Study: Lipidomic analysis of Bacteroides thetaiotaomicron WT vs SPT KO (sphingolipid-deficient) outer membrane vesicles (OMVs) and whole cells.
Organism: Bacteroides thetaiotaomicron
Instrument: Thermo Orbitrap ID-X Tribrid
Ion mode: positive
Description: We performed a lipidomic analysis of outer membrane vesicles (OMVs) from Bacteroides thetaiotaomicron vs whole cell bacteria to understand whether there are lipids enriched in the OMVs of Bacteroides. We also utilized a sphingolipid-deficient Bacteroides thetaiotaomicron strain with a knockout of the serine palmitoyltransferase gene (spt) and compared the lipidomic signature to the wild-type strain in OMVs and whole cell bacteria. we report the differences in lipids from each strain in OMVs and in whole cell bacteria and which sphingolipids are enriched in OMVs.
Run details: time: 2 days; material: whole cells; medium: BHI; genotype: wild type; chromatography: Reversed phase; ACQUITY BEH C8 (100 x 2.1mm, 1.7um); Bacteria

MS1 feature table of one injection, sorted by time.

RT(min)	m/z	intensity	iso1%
3.75	449.149	3.2e5	19
3.75	910.428	1.9e5	47
3.75	466.176	1.2e5	-
3.75	415.246	9.1e4	-
3.75	459.238	7.4e4	-
3.75	241.107	7.0e4	-
3.75	256.263	6.9e4	-
3.75	412.327	5.4e4	-
3.76	585.252	1.6e5	28
3.76	319.079	6.3e4	-
3.76	450.379	3.7e5	24
3.76	406.353	2.0e5	27
3.76	243.159	1.9e5	13
3.76	362.233	1.4e5	-
3.76	268.225	1.3e5	-
3.76	478.301	1.1e5	21
3.76	580.296	1.0e5	26
3.76	256.300	7.2e4	-
3.76	357.204	5.9e4	-
3.77	225.149	2.2e5	15
3.77	265.141	1.4e5	16
3.77	384.215	1.2e5	-
3.77	246.243	1.2e5	-
3.77	349.093	1.1e5	-
3.77	253.180	1.1e5	-
3.77	287.123	1.0e5	-
3.77	309.169	1.0e5	-
3.77	838.407	9.4e4	52
3.77	387.047	8.2e4	-
3.77	363.109	7.2e4	-
3.77	396.296	6.9e4	-
3.77	243.195	6.1e4	-
3.77	335.221	5.9e4	-
3.77	435.215	5.6e4	-
3.77	520.348	5.2e4	-
3.78	295.227	3.3e5	-
3.78	538.431	3.3e5	29
3.78	381.225	3.0e5	17
3.78	302.305	2.9e5	19
3.78	332.280	2.7e5	19
3.78	582.458	2.7e5	31
3.78	313.237	1.2e5	-
3.78	284.295	7.9e4	-
3.78	368.301	7.1e4	-
3.78	766.386	7.0e4	-
3.78	354.262	6.9e4	-
3.78	313.132	6.5e4	-
3.78	421.202	5.7e4	-
3.78	432.368	3.1e5	27
3.78	543.260	2.8e5	42
3.78	1068.486	2.2e5	58
3.78	626.484	1.8e5	37
3.78	324.287	1.1e5	-
3.78	670.510	9.7e4	-
3.78	534.747	8.2e4	64
3.78	294.204	7.2e4	-
3.78	324.274	5.5e4	-
3.79	254.211	2.3e5	19
3.79	296.220	1.5e5	-
3.79	792.365	6.6e4	-
3.79	285.290	6.3e4	-
3.80	276.196	2.1e5	30
3.80	996.465	1.5e5	41
3.80	385.050	9.7e4	-
3.80	371.075	8.5e4	-
3.80	316.285	2.9e5	-
3.80	596.437	2.8e5	31
3.80	298.274	2.0e5	-
3.80	362.327	1.8e5	-
3.80	422.348	1.8e5	-
3.80	468.867	1.7e5	-
3.80	306.246	1.7e5	-
3.80	328.228	1.6e5	-
3.80	640.463	1.4e5	43
3.80	518.332	1.2e5	42
3.80	694.365	1.0e5	-
3.80	435.235	1.0e5	-
3.80	357.225	1.0e5	-
3.80	239.201	9.7e4	-
3.80	684.489	9.1e4	-
3.80	378.924	8.1e4	-
3.80	488.899	8.0e4	-
3.80	474.884	7.6e4	-
3.80	345.204	5.9e4	-
3.80	550.870	5.3e4	-
3.81	510.400	3.7e5	27
3.81	466.374	3.5e5	19
3.81	256.227	2.9e5	14
3.81	388.342	1.8e5	42
3.81	482.882	1.5e5	119
3.81	606.385	1.4e5	30
3.81	562.358	1.4e5	40
3.81	650.411	1.3e5	41
3.81	278.209	1.2e5	-
3.81	656.401	1.1e5	-
3.81	924.443	1.1e5	-
3.81	406.896	1.0e5	-
3.81	306.204	9.8e4	-
3.81	290.269	9.1e4	-
3.81	497.272	7.0e4	-
3.81	700.427	6.9e4	-
3.81	484.856	6.2e4	-
3.81	460.868	6.1e4	-
3.82	554.426	3.4e5	28
3.82	598.452	2.4e5	29
3.82	630.442	1.3e5	39
3.82	542.390	1.3e5	-
3.82	744.453	8.4e4	-
3.82	257.211	7.8e4	-
3.82	694.437	7.6e4	-
3.82	237.185	7.4e4	-
3.82	418.909	7.3e4	-
3.82	428.241	6.9e4	-
3.82	354.298	6.8e4	-
3.82	309.242	6.8e4	-
3.82	738.463	6.7e4	-
3.82	491.309	6.5e4	-
3.82	319.079	6.3e4	-
3.82	628.184	5.5e4	-
3.82	506.296	1.7e5	-
3.82	322.235	1.4e5	23
3.82	642.479	1.3e5	46
3.82	686.505	9.0e4	-
3.82	577.765	7.0e4	-
3.82	345.264	6.0e4	-
3.82	588.756	5.1e4	-
3.83	674.469	3.8e5	41
3.83	230.248	3.1e5	17
3.83	613.247	9.6e4	-
3.83	608.292	8.5e4	-
3.83	282.279	6.2e4	-
3.84	301.285	1.7e5	-
3.84	415.139	1.0e5	-
3.84	387.108	9.1e4	-
3.84	240.232	9.0e4	-
3.84	550.268	6.3e4	-
3.84	401.123	5.8e4	-
3.84	479.110	5.3e4	-
3.84	344.316	2.1e5	19
3.84	366.298	1.4e5	-
3.84	343.209	1.3e5	-
3.84	270.316	9.3e4	-
3.85	349.060	2.6e5	-
3.85	780.402	5.9e4	-
3.85	454.851	5.7e4	-
3.86	612.374	3.5e5	30
3.86	656.400	3.2e5	40
3.86	400.879	2.2e5	-
3.86	568.348	2.1e5	-
3.86	277.216	1.6e5	-
3.86	338.267	1.4e5	-
3.86	524.322	1.3e5	26
3.86	302.938	1.2e5	-
3.86	524.379	1.0e5	-
3.86	310.271	1.0e5	-
3.86	480.296	6.9e4	-
3.86	568.405	6.7e4	-
3.86	432.895	6.4e4	-
3.86	357.238	6.1e4	-
3.86	446.911	6.0e4	-
3.86	350.254	6.0e4	-
3.86	316.953	5.7e4	-
3.86	290.251	3.6e5	21
3.86	744.453	3.4e5	47
3.86	700.427	3.3e5	47
3.86	788.479	2.9e5	44
3.86	409.220	2.2e5	23
3.86	270.279	1.9e5	-
3.86	404.264	1.9e5	-
3.86	832.505	1.8e5	53
3.86	341.232	1.8e5	17
3.86	312.233	1.6e5	-
3.86	876.531	1.5e5	48
3.86	272.241	1.4e5	-
3.86	325.212	1.4e5	-
3.86	229.180	1.2e5	-
3.86	920.558	1.2e5	-
3.86	420.912	1.1e5	-
3.86	469.798	8.7e4	-
3.86	288.922	8.4e4	-
3.86	380.301	8.2e4	-
3.86	646.443	7.5e4	-
3.86	496.898	7.2e4	-
3.86	621.285	6.6e4	-
3.86	964.584	6.6e4	-
3.86	224.237	6.1e4	-
3.86	296.230	5.6e4	-
3.86	620.783	5.3e4	-
3.86	425.270	5.3e4	-
3.87	256.263	3.5e5	16
3.87	513.322	1.2e5	97
3.87	491.309	1.2e5	58
3.87	469.296	9.0e4	-
3.87	447.283	9.0e4	-
3.87	552.410	7.3e4	-
3.87	579.361	7.0e4	81
3.87	350.305	2.0e5	23
3.87	593.286	1.5e5	56
3.87	258.279	9.0e4	-
3.87	535.335	8.9e4	59
3.87	557.348	8.8e4	65
3.87	415.188	7.5e4	-
3.87	852.422	5.9e4	-
3.87	469.241	5.9e4	-
3.88	447.915	3.0e5	-
3.88	449.912	2.3e5	-
3.88	508.384	1.9e5	23
3.88	468.844	1.9e5	17
3.88	438.876	1.6e5	-
3.88	445.918	1.5e5	-
3.88	878.757	1.5e5	-
3.88	342.300	1.4e5	19
3.88	270.206	1.3e5	19
3.88	272.258	1.1e5	-
3.88	361.154	1.1e5	-
3.88	451.909	9.9e4	-
3.88	514.841	7.8e4	-
3.88	395.363	7.4e4	-
3.88	208.953	7.2e4	-
3.88	578.390	6.3e4	-
3.88	323.306	6.2e4	-
3.88	534.364	5.8e4	-
3.88	528.856	5.3e4	-
3.89	890.740	1.2e5	-
3.89	466.847	1.1e5	-
3.89	324.913	1.1e5	-
3.89	241.216	1.0e5	-
3.89	460.859	9.5e4	-
3.89	374.363	9.0e4	34
3.89	472.838	7.1e4	-
3.89	622.416	5.3e4	-
3.89	376.306	3.1e5	19
3.90	534.291	1.5e5	25
3.91	365.290	3.4e5	20
3.91	257.175	1.7e5	14
3.91	539.246	1.6e5	27
3.91	338.267	1.3e5	21
3.91	313.321	1.1e5	-
3.91	300.326	7.0e4	-
3.91	225.149	5.8e4	-
3.91	268.264	2.7e5	20
3.91	378.322	2.7e5	26
3.91	398.230	2.2e5	-
3.91	636.305	1.7e5	61
3.91	296.222	1.6e5	20
3.91	368.314	1.4e5	-
3.91	346.332	1.3e5	-
3.91	257.211	1.0e5	-
3.91	688.485	8.8e4	44
3.91	732.511	7.7e4	38
3.91	279.157	7.1e4	-
3.91	285.206	6.2e4	-
3.91	238.216	5.9e4	-
3.91	387.272	5.2e4	-
3.91	287.201	5.1e4	-
3.92	456.236	8.5e4	-
3.92	600.432	7.4e4	39
3.92	324.251	7.3e4	-
3.92	239.164	5.5e4	-
3.93	465.165	7.0e4	-
3.93	336.251	1.2e5	-
3.93	443.183	1.2e5	19
3.93	458.234	9.1e4	-
3.93	600.294	6.9e4	39
3.93	226.253	6.0e4	-
3.94	271.227	1.3e5	-
3.94	423.258	9.2e4	-
3.94	289.177	7.8e4	-
3.94	308.220	7.5e4	-
3.94	497.236	7.5e4	-
3.94	227.248	6.9e4	-
3.95	277.180	3.7e5	15
3.95	291.195	2.5e5	17
3.95	492.281	1.2e5	27
3.95	369.261	6.7e4	-
3.95	251.248	6.7e4	-
3.95	679.323	1.1e5	86
3.95	395.241	1.0e5	-
3.95	309.242	6.9e4	-
3.95	327.253	6.2e4	-
3.96	344.256	1.5e5	-
3.96	322.274	1.5e5	-
3.96	341.094	1.0e5	-
3.96	297.204	6.2e4	-
3.96	344.316	5.6e4	-
3.97	758.352	3.8e5	88
3.97	314.305	2.9e5	20
3.97	413.288	2.5e5	26
3.97	293.209	1.6e5	-
3.97	386.864	8.6e4	-
3.97	643.312	8.2e4	71
3.97	432.895	7.6e4	-
3.97	760.505	6.7e4	-
3.97	265.215	6.4e4	-
3.97	419.316	6.3e4	-
3.97	434.297	6.2e4	-
3.97	672.453	5.4e4	-
3.97	485.857	5.4e4	-
3.97	256.300	3.3e5	20
3.97	259.165	1.1e5	-
3.97	284.295	1.1e5	-
3.97	335.125	1.1e5	-
3.97	305.220	1.0e5	33
3.97	326.305	9.7e4	-
3.97	392.881	7.6e4	-
3.97	536.854	6.9e4	-
3.97	716.479	6.9e4	-
3.97	266.211	6.3e4	-
3.97	324.288	6.1e4	-
3.97	297.242	5.8e4	-
3.98	376.306	1.0e5	-
3.98	299.062	9.1e4	-
3.98	241.038	8.4e4	-
3.98	293.172	5.5e4	-
3.98	630.478	5.5e4	-
3.99	297.082	1.9e5	-
3.99	297.046	1.4e5	-
3.99	257.033	1.3e5	-
3.99	281.051	1.0e5	-
3.99	255.053	7.6e4	-
3.99	271.048	7.5e4	-
3.99	253.214	7.1e4	-
3.99	224.063	7.0e4	-
3.99	337.235	6.3e4	-
3.99	440.237	5.7e4	-
3.99	553.041	5.3e4	-
3.99	689.017	5.3e4	-
3.99	311.126	3.1e5	12
3.99	339.373	2.3e5	21
3.99	387.113	1.6e5	-
3.99	441.084	1.5e5	-
3.99	722.341	1.3e5	62
3.99	455.100	1.1e5	-
3.99	364.147	1.1e5	-
3.99	458.234	1.0e5	-
3.99	517.070	1.0e5	-
3.99	253.180	9.0e4	-
3.99	435.067	7.1e4	-
3.99	523.087	6.6e4	-
3.99	288.253	6.2e4	-
3.99	545.043	5.9e4	-
3.99	509.072	5.7e4	-
4.00	373.097	2.5e5	-
4.00	355.368	2.4e5	26
4.00	337.136	2.3e5	-
4.00	593.247	1.1e5	-
4.00	449.083	7.0e4	-
4.00	404.337	6.5e4	-
4.00	318.240	6.3e4	-
4.00	503.055	5.8e4	-
4.01	306.204	2.2e5	17
4.01	223.096	9.8e4	-
4.01	339.251	7.2e4	-
4.01	317.115	5.2e4	-
4.01	801.370	2.1e5	86
4.01	579.293	1.6e5	33
4.01	205.086	1.5e5	-
4.02	256.263	2.0e5	13
4.02	431.421	8.5e4	27
4.03	518.180	2.2e5	17
4.03	238.253	2.0e5	15
4.03	456.210	1.9e5	19
4.03	450.193	1.9e5	22
4.03	496.199	1.5e5	23
4.03	532.196	9.7e4	21
4.03	510.214	9.0e4	-
4.03	586.168	8.6e4	-
4.03	580.151	8.3e4	25
4.03	394.236	5.5e4	-
4.03	600.183	5.2e4	-
4.03	440.358	3.6e5	27
4.03	371.222	2.2e5	24
4.03	306.279	1.9e5	18
4.03	305.232	1.8e5	14
4.03	327.214	1.7e5	21
4.03	322.259	1.0e5	18
4.03	594.166	8.3e4	-
4.03	277.237	8.3e4	-
4.03	288.269	6.9e4	-
4.03	662.154	6.4e4	-
4.03	255.232	6.0e4	-
4.03	423.332	5.7e4	-
4.03	765.360	5.5e4	89
4.03	328.261	5.3e4	-
4.04	315.196	3.0e5	18
4.04	366.285	3.0e5	19
4.04	321.263	1.8e5	15
4.04	349.258	1.4e5	20
4.04	244.227	7.9e4	-
4.04	457.291	6.5e4	-
4.04	393.204	5.6e4	-
4.05	251.201	1.6e5	18
4.05	269.248	1.1e5	-
4.05	404.337	7.4e4	-
4.05	338.290	6.9e4	-
4.05	382.316	6.4e4	-
4.05	426.343	6.2e4	-
4.05	423.236	1.4e5	-
4.05	844.389	1.3e5	86
4.05	343.173	8.9e4	-
